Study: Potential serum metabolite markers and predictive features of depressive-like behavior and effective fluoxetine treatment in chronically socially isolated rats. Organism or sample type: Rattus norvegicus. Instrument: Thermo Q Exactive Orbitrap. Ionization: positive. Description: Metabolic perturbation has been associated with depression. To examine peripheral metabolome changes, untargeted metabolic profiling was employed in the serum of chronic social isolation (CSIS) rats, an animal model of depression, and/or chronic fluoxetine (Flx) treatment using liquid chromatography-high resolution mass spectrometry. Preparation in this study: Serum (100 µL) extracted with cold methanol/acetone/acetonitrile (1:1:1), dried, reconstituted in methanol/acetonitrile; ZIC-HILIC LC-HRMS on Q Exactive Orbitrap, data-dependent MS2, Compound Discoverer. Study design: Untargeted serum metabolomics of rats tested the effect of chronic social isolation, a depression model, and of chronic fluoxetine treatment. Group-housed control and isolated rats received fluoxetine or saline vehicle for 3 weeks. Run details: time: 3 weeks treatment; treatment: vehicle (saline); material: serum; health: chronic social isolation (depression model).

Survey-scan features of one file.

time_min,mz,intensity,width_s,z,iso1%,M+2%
9.98,553.0567,1.1e6,16,-,-,-
9.98,336.0519,1.0e6,19,-,-,-
9.98,552.0581,9.6e5,19,-,-,-
9.98,554.0555,8.3e5,16,-,-,-
9.98,342.0430,6.7e5,23,-,-,-
9.98,551.0607,6.7e5,16,-,-,-
9.98,285.0458,6.4e5,23,-,-,-
9.98,181.0370,5.5e5,23,-,-,-
9.98,444.0545,5.4e5,19,-,-,-
9.98,88.0633,5.1e5,16,-,-,-
9.98,391.0519,4.8e5,19,-,-,-
9.98,283.1618,4.7e5,10,-,-,-
9.98,550.0604,4.5e5,19,-,-,-
9.98,499.0522,4.1e5,19,-,-,-
9.98,283.0489,3.9e5,23,-,-,-
9.98,872.0729,3.7e5,13,-,-,-
9.98,497.0560,3.5e5,19,-,-,-
9.98,71.0369,3.1e5,23,-,-,-
9.98,876.0674,3.0e5,13,-,-,-
9.98,871.0748,3.0e5,13,-,-,-
9.98,723.0481,2.6e5,13,-,-,-
9.98,344.0398,2.2e5,19,-,-,-
9.98,79.0063,2.0e5,16,-,-,-
9.98,90.0604,1.6e5,23,-,-,-
9.98,495.0588,1.1e5,16,-,-,-
10.04,118.0926,1.7e6,19,-,-,-
10.04,174.0843,1.6e6,13,-,-,-
10.04,130.0672,1.5e6,13,-,-,-
10.04,121.0642,1.2e6,16,-,-,-
10.04,118.0940,1.1e6,16,-,-,-
10.04,118.0989,1.0e6,16,-,-,-
10.04,91.0539,7.7e5,16,-,-,-
10.04,721.0522,7.3e5,19,-,-,-
10.04,127.0754,6.9e5,13,-,-,-
10.04,137.0593,5.9e5,13,-,-,-
10.04,156.0738,5.6e5,16,-,-,-
10.04,393.0486,5.3e5,13,-,-,-
10.04,160.0751,4.9e5,22,-,-,-
10.04,164.0697,4.4e5,13,-,-,-
10.04,144.0806,3.7e5,16,-,-,-
10.04,95.0488,3.1e5,13,-,-,-
10.04,105.0898,2.8e5,13,-,-,-
10.04,660.0603,2.3e5,19,-,-,-
10.04,662.0579,2.2e5,13,-,-,-
10.04,503.0475,1.9e5,16,-,-,-
10.04,381.2571,7.7e4,35,-,-,-
10.09,378.1590,1.5e6,16,-,-,-
10.09,236.1617,9.1e5,13,-,-,-
10.09,70.0643,1.3e5,35,-,-,-
10.14,295.1281,6.2e5,13,-,-,-
10.14,273.1200,4.8e5,13,-,-,-
10.14,85.0282,4.2e5,22,-,-,-
10.19,110.0200,8.9e5,13,-,-,-
10.19,201.9896,6.9e5,16,-,-,-
10.19,83.0577,6.0e5,29,-,-,-
10.19,154.9897,4.9e5,19,-,-,-
10.19,197.0002,4.6e5,19,-,-,-
10.19,67.0416,3.5e5,55,-,-,-
10.19,120.0554,1.7e5,154,-,-,-
10.19,124.0393,1.3e5,36,-,-,-
10.25,257.0208,7.7e5,10,-,-,-
10.25,138.9949,4.3e5,23,-,-,-
10.25,312.1099,4.1e5,19,-,-,-
10.25,246.9923,4.1e5,10,-,-,-
10.25,94.0523,3.9e5,65,-,-,-
10.25,174.1120,2.9e5,13,-,-,-
10.25,224.0108,2.4e5,16,-,-,-
10.25,521.3410,1.4e5,20,-,-,-
10.25,80.0493,1.3e5,16,-,-,-
10.30,79.9895,2.9e5,10,-,-,-
10.30,166.0856,2.0e5,13,-,-,-
10.30,112.0756,1.5e5,13,-,-,-
10.30,98.0598,8.9e4,13,-,-,-
10.35,86.9084,1.4e6,13,-,-,-
10.35,182.9846,1.4e6,23,-,-,-
10.35,61.0397,1.3e6,46,-,-,-
10.35,158.0807,9.3e5,20,-,-,-
10.35,456.1846,8.0e5,16,1,19,-
10.35,128.0702,3.9e5,114,-,-,-
10.35,544.3383,3.5e5,20,1,31,-
10.35,148.0963,3.4e5,16,-,-,-
10.35,203.1496,3.2e5,16,-,-,-
10.35,497.3411,2.5e5,20,-,-,-
10.35,525.3725,1.9e5,16,-,-,-
10.35,810.5973,1.6e5,20,-,-,-
10.35,120.0652,1.5e5,13,-,-,-
10.35,204.1224,1.5e5,23,-,-,-
10.35,195.1221,1.5e5,23,-,-,-
10.35,223.9876,1.2e5,20,-,-,-
10.35,180.0213,1.2e5,20,-,-,-
10.35,786.5958,1.1e5,16,1,42,-
10.35,180.9893,9.8e4,10,-,-,-
10.35,184.9851,9.7e4,13,-,-,-
10.41,178.0857,1.2e6,13,-,-,-
10.41,245.1488,8.7e5,13,-,-,-
10.41,125.9373,6.7e5,16,-,-,-
10.41,123.0549,5.4e5,13,-,-,-
10.41,132.0652,5.0e5,10,-,-,-
10.41,88.0391,3.3e5,20,-,-,-
10.41,127.9349,2.8e5,16,-,-,-
10.41,212.0945,2.4e5,23,-,-,-
10.41,216.1223,1.8e5,23,-,-,-
10.41,146.1172,1.1e5,23,-,-,-
10.41,128.1067,7.8e4,30,-,-,-
10.41,204.1336,6.5e4,13,-,-,-
10.41,370.3669,5.3e4,27,-,-,-
10.41,93.0445,3.0e4,27,-,-,-
10.46,141.1131,1.5e6,13,-,-,-
10.46,62.0601,1.2e6,13,-,-,-
10.46,280.1381,4.4e5,20,1,14,-
10.46,194.1170,2.6e5,26,-,-,-
10.46,176.0105,2.2e5,26,-,-,-
10.46,262.1276,2.1e5,17,-,-,-
10.52,112.8954,1.4e6,13,-,-,-
10.52,134.0808,7.2e5,17,-,-,-
10.52,196.0730,2.9e5,17,-,-,-
10.52,233.0779,2.0e5,39,-,-,-
10.52,209.9923,1.8e5,10,-,-,-
10.52,534.2941,1.5e5,23,1,35,-
10.52,302.9870,4.6e4,17,-,-,-
10.52,96.0572,2.6e4,20,-,-,-
10.57,114.8923,4.1e5,23,-,-,-
10.57,212.9556,3.6e5,20,-,-,-
10.57,259.0917,1.3e5,13,-,-,-
10.57,191.9819,1.3e5,20,-,-,-
10.57,356.0496,9.9e4,17,-,-,-
10.57,116.8905,8.4e4,17,-,-,-
10.57,139.9143,6.6e4,20,-,-,-
10.57,284.8129,6.4e4,13,-,-,-
10.57,247.0933,6.0e4,17,-,-,-
10.57,206.9815,5.0e4,13,-,-,-
10.57,277.1040,4.4e4,20,-,-,-
10.57,256.9816,4.3e4,13,-,-,-
10.57,174.1273,4.3e4,23,-,-,-
10.57,318.0936,3.8e4,17,-,-,-
10.57,225.9195,3.6e4,17,-,-,-
10.57,289.1403,3.4e4,17,-,-,-
10.57,189.0462,3.3e4,23,-,-,-
10.57,563.3286,3.1e4,17,-,-,-
10.63,294.8422,1.3e6,13,-,-,-
10.63,546.7259,1.0e6,13,-,-,-
10.63,878.5736,9.4e5,13,-,-,-
10.63,462.7644,9.1e5,13,-,-,-
10.63,166.9503,8.6e5,13,-,-,-
10.63,880.5719,7.6e5,13,-,-,-
10.63,630.6871,7.1e5,13,-,-,-
10.63,280.8175,6.0e5,17,-,-,-
10.63,210.8815,4.8e5,13,-,-,-
10.63,304.8617,4.8e5,13,-,-,-
10.63,714.6480,4.7e5,13,-,-,-
10.63,220.9008,4.4e5,13,-,-,-
10.63,378.8031,4.3e5,13,-,-,-
10.63,798.6095,4.3e5,13,-,-,-
10.63,126.9204,4.2e5,13,-,-,-
10.63,282.8150,4.1e5,13,-,-,-
10.63,274.8723,4.1e5,20,-,-,-
10.63,472.7839,3.0e5,13,-,-,-
10.63,136.9398,2.8e5,13,-,-,-
10.63,532.7012,2.3e5,13,-,-,-
10.63,448.7397,2.3e5,13,-,-,-
10.63,334.8722,2.2e5,13,-,-,-
10.63,534.6987,2.2e5,13,-,-,-
10.63,80.9865,2.1e5,13,-,-,-
10.63,352.8150,2.1e5,13,-,-,-
10.63,442.7945,1.8e5,17,-,-,-
10.63,526.7560,1.8e5,13,-,-,-
10.63,502.7945,1.7e5,13,-,-,-
10.63,450.7369,1.7e5,17,-,-,-
10.63,196.8566,1.7e5,17,-,-,-
10.63,306.8600,1.6e5,13,-,-,-
10.63,358.8335,1.6e5,17,-,-,-
10.63,616.6613,1.6e5,13,-,-,-
10.63,168.9484,1.6e5,13,-,-,-
10.63,268.8538,1.5e5,17,-,-,-
10.63,364.7785,1.4e5,17,-,-,-
10.63,418.8332,1.4e5,13,-,-,-
10.63,618.6590,1.3e5,13,-,-,-
10.63,250.9113,1.2e5,13,-,-,-
10.63,610.7162,1.1e5,17,-,-,-
10.63,164.9347,1.1e5,13,-,-,-
10.63,366.7763,1.0e5,13,-,-,-
10.63,276.8703,9.9e4,13,-,-,-
10.63,702.6212,9.3e4,13,-,-,-
10.63,380.8777,8.3e4,13,-,-,-
10.63,296.9164,7.6e4,13,-,-,-
10.63,558.2935,7.2e4,23,-,-,-
10.63,214.9535,7.0e4,13,-,-,-
10.63,198.8540,6.4e4,17,-,-,-
10.63,536.6971,6.4e4,13,-,-,-
10.63,548.7999,6.2e4,13,-,-,-
10.63,83.0670,6.0e4,23,-,-,-
10.63,784.5805,5.4e4,20,-,-,-
10.63,444.7927,5.4e4,13,-,-,-
10.63,83.0708,4.5e4,27,-,-,-
10.69,163.0974,1.9e5,17,-,-,-
10.69,190.9115,1.8e5,20,-,-,-
10.69,140.0815,8.2e4,13,-,-,-
10.69,582.2935,4.7e4,23,-,-,-
10.74,106.9503,1.0e5,23,-,-,-
10.74,118.1223,3.0e4,20,-,-,-
10.74,222.0852,3.0e4,23,-,-,-
10.80,144.0475,1.3e6,13,-,-,-
10.80,141.1133,9.3e5,16,-,-,-
10.80,127.0499,7.1e5,13,-,-,-
10.80,86.0597,2.2e5,20,-,-,-
10.80,126.0546,1.7e5,29,-,-,-
10.80,83.0692,1.0e5,30,-,-,-
10.80,146.1648,7.0e4,23,-,-,-
10.80,111.0438,4.5e4,13,-,-,-
10.85,74.0963,1.3e6,52,-,-,-
10.85,442.1692,1.1e6,10,-,-,-
10.85,166.0859,6.8e5,23,-,-,-
10.85,760.9243,6.2e5,16,2,97,-
10.85,70.0651,4.8e5,39,-,-,-
10.85,162.0762,3.3e5,33,-,-,-
10.85,102.1275,1.8e5,59,-,-,-
10.85,142.0859,1.8e5,26,-,-,-
10.85,76.0391,9.2e4,10,-,-,-
10.91,162.0896,9.5e5,16,-,-,-
10.91,120.0806,4.4e5,49,-,-,-
10.91,82.0479,3.3e5,29,-,-,-
10.91,85.0277,3.1e5,16,-,-,-
10.91,124.0997,1.4e5,52,-,-,-
10.91,240.1055,1.0e5,23,-,-,-
10.91,110.0599,1.0e5,23,-,-,-
10.91,79.0415,9.6e4,23,-,-,-
10.91,142.1225,9.1e4,26,-,-,-
10.91,139.9879,8.8e4,20,-,-,-
10.96,144.0649,6.2e5,16,-,-,-
10.96,134.0810,5.4e5,13,-,-,-
10.96,245.1489,3.1e5,23,-,-,-
10.96,67.0416,3.0e5,33,-,-,-
10.96,279.1904,2.7e5,13,-,-,-
10.96,154.9898,2.4e5,20,-,-,-
10.96,153.0657,1.6e5,16,-,-,-
10.96,100.1111,1.4e5,13,-,-,-
11.01,162.1282,1.1e6,13,-,-,-
11.01,162.1337,1.1e6,13,-,-,-
11.01,182.9848,7.2e5,23,-,-,-
11.01,84.0572,6.6e5,53,-,-,-
11.01,130.1588,4.9e5,29,-,-,-
11.01,60.0807,4.3e5,20,-,-,-
11.01,162.1469,3.8e5,13,-,-,-
11.01,85.0280,3.0e5,20,-,-,-
11.01,209.0535,3.0e5,26,-,-,-
11.01,197.0005,2.1e5,23,-,-,-
11.01,168.0382,1.6e5,29,-,-,-
11.01,83.0651,1.5e5,23,-,-,-
11.01,114.0549,1.4e5,26,-,-,-
11.01,83.0511,1.1e5,23,-,-,-
11.01,143.1178,1.0e5,23,-,-,-
11.01,69.0447,8.4e4,29,-,-,-
11.07,241.1540,1.4e6,13,-,-,-
11.07,123.0852,7.9e5,29,-,-,-
11.07,144.9819,6.4e5,16,-,-,-
11.07,88.0755,4.8e5,16,-,-,-
11.07,125.0149,4.5e5,29,-,-,-
11.07,146.9801,3.9e5,29,-,-,-
11.07,79.0289,3.6e5,33,-,-,-
11.07,60.0558,3.6e5,16,-,-,-
11.07,213.1228,2.7e5,26,-,-,-
11.07,138.9947,2.1e5,23,-,-,-
11.17,80.9477,2.8e5,20,-,-,-
11.23,716.8770,1.6e6,36,-,-,-
11.23,104.9921,1.6e6,36,-,-,-
11.23,62.9864,1.4e6,32,-,-,-
11.23,771.3502,1.1e6,32,-,-,-
11.23,70.5404,9.1e5,16,-,-,-
11.23,704.8660,7.4e5,32,-,-,-
11.23,675.8755,6.3e5,36,-,-,-
11.23,772.8529,6.2e5,32,-,-,-
11.23,474.9388,6.1e5,49,-,-,-
11.23,82.0262,5.9e5,32,-,-,-
11.23,120.0651,5.8e5,16,-,-,-
11.23,216.9221,5.3e5,52,-,-,-
11.23,338.9640,4.1e5,49,-,-,-
11.23,573.8950,3.5e5,32,-,-,-
11.23,778.3575,2.5e5,32,-,-,-
11.23,846.3461,2.4e5,29,-,-,-
11.23,567.3894,2.4e5,39,-,-,-
11.23,132.9869,2.2e5,46,-,-,-
11.23,107.7266,2.1e5,32,-,-,-
11.23,203.0521,2.1e5,29,-,-,-
11.23,218.9193,1.9e5,36,-,-,-
11.23,488.8713,1.8e5,49,-,-,-
11.23,121.9741,1.4e5,52,-,-,-
11.23,124.7235,1.4e5,32,-,-,-
11.23,73.7333,1.4e5,42,-,-,-
11.23,148.9350,1.4e5,49,-,-,-
11.28,65.0128,1.5e6,32,-,-,-
11.28,724.3824,1.1e6,13,-,-,-
11.28,758.3762,1.1e6,10,-,-,-
11.28,158.9583,8.8e5,29,-,-,-
11.28,406.9516,5.8e5,49,-,-,-
11.28,294.9313,5.6e5,45,-,-,-
11.28,64.0221,4.8e5,20,-,-,-
11.28,362.9065,4.1e5,29,-,-,-
11.28,146.0185,3.9e5,39,-,-,-
11.28,656.8954,3.9e5,13,-,-,-
11.28,64.0113,3.9e5,20,-,-,-
11.28,64.0104,3.6e5,32,-,-,-
11.28,158.9550,3.5e5,26,-,-,-
11.28,690.8890,3.4e5,13,-,-,-
11.28,294.9248,3.3e5,32,-,-,-
11.28,758.8766,2.9e5,10,-,-,-
11.28,202.9898,2.8e5,39,-,-,-
11.28,792.8651,2.6e5,26,-,-,-
11.28,160.0341,2.5e5,29,-,-,-
11.28,362.8950,2.3e5,39,-,-,-
11.28,90.9863,2.2e5,20,-,-,-
11.28,90.7299,2.1e5,32,-,-,-
11.28,176.0655,2.0e5,23,-,-,-
11.28,162.0497,1.7e5,36,-,-,-
11.28,122.0573,1.5e5,32,-,-,-
11.28,268.9612,1.4e5,45,-,-,-
11.28,90.9697,1.3e5,23,-,-,-
11.28,90.9828,1.3e5,45,-,-,-
11.28,62.9814,1.2e5,29,-,-,-
11.28,158.7167,8.3e4,29,-,-,-
11.34,199.9902,1.7e6,32,-,-,-
11.34,169.0394,1.6e6,10,-,-,-
11.34,707.9267,1.6e6,13,-,-,-
11.34,792.3702,1.5e6,19,-,-,-
11.34,175.0450,1.4e6,10,-,-,-
11.34,881.8773,1.2e6,13,-,-,-
11.34,94.0619,1.1e6,13,-,-,-
11.34,775.9134,1.1e6,13,-,-,-
11.34,90.9796,9.4e5,42,-,-,-
11.34,131.0813,9.0e5,13,-,-,-
11.34,74.0599,8.9e5,16,-,-,-
11.34,622.4018,7.6e5,10,-,-,-
11.34,102.0548,6.8e5,13,-,-,-
11.34,105.0470,6.0e5,26,-,-,-
11.34,158.9705,5.2e5,42,-,-,-
11.34,807.3759,4.8e5,19,-,-,-
11.34,125.0758,4.4e5,20,-,-,-
11.34,90.9803,4.3e5,42,-,-,-
11.34,430.9435,4.2e5,32,-,-,-
11.34,105.0360,3.1e5,32,-,-,-
11.34,91.9493,3.0e5,29,-,-,-
11.34,724.8809,2.9e5,16,-,-,-
11.34,430.9374,2.6e5,36,-,-,-
11.34,132.0082,2.4e5,42,-,-,-
11.34,105.0343,2.2e5,26,-,-,-
11.34,721.9417,1.6e5,13,-,-,-
11.34,83.0214,1.5e5,20,-,-,-
11.34,744.8650,1.3e5,39,-,-,-
11.39,241.1540,1.4e6,13,-,-,-
11.39,114.0660,1.2e6,13,-,-,-
11.39,568.8918,1.2e6,32,-,-,-
11.39,779.3869,5.2e5,20,-,-,-
11.39,105.0370,4.1e5,32,-,-,-
11.39,377.9442,3.6e5,32,-,-,-
11.39,64.0294,3.2e5,20,-,-,-
11.39,430.8881,2.4e5,26,-,-,-
11.39,746.8875,2.2e5,45,-,-,-
11.39,64.0032,1.8e5,16,-,-,-
11.39,105.0708,1.7e5,39,-,-,-
11.39,175.0337,1.4e5,36,-,-,-
11.39,594.9175,1.3e5,42,-,-,-
11.39,291.1656,1.3e5,32,-,-,-
11.39,227.0416,1.3e5,26,-,-,-
11.39,433.9206,1.1e5,29,-,-,-
11.45,175.1073,1.3e6,13,-,-,-
11.45,144.1015,8.2e5,10,-,-,-
11.45,90.9735,7.9e5,36,-,-,-
11.45,110.0198,5.3e5,13,-,-,-
11.45,542.9261,4.5e5,49,-,-,-
11.45,812.3518,2.7e5,39,-,-,-
11.45,676.3766,2.0e5,36,-,-,-
11.45,180.0863,1.5e5,62,-,-,-
11.50,132.1016,1.7e6,16,-,-,-
11.50,872.8296,1.7e6,32,1,17,-
11.50,784.8640,1.4e6,32,-,-,-
11.50,70.5404,9.6e5,16,-,-,-
11.50,852.8514,9.5e5,36,-,-,-
11.50,811.8498,9.2e5,32,-,-,-
11.50,777.8562,8.2e5,32,-,-,-
11.50,669.3696,7.3e5,32,2,47,-
11.50,703.3630,7.3e5,32,-,-,-
11.50,839.3375,6.7e5,29,-,-,-
11.50,743.8630,6.2e5,32,-,-,-
11.50,709.8691,6.1e5,32,-,-,-
11.50,641.8816,5.7e5,42,-,-,-
11.50,78.0946,5.7e5,32,-,-,-
11.50,873.3309,5.5e5,32,2,53,-
11.50,635.3758,4.6e5,32,-,-,-
11.50,158.9715,4.6e5,26,-,-,-
11.50,879.8362,4.3e5,32,-,-,-
11.50,362.9491,4.0e5,36,-,-,-
11.50,607.8885,3.9e5,32,-,-,-
11.50,85.6487,3.7e5,32,-,-,-
11.50,581.9064,3.1e5,42,1,46,-
11.50,64.0231,3.0e5,26,-,-,-
11.50,513.9188,2.8e5,42,-,-,-
11.50,814.8749,2.2e5,32,-,-,-
11.50,642.3848,1.7e5,23,-,-,-
11.50,93.2027,1.7e5,23,-,-,-
11.50,880.3388,1.6e5,26,-,-,-
11.50,226.9729,1.6e5,29,-,-,-
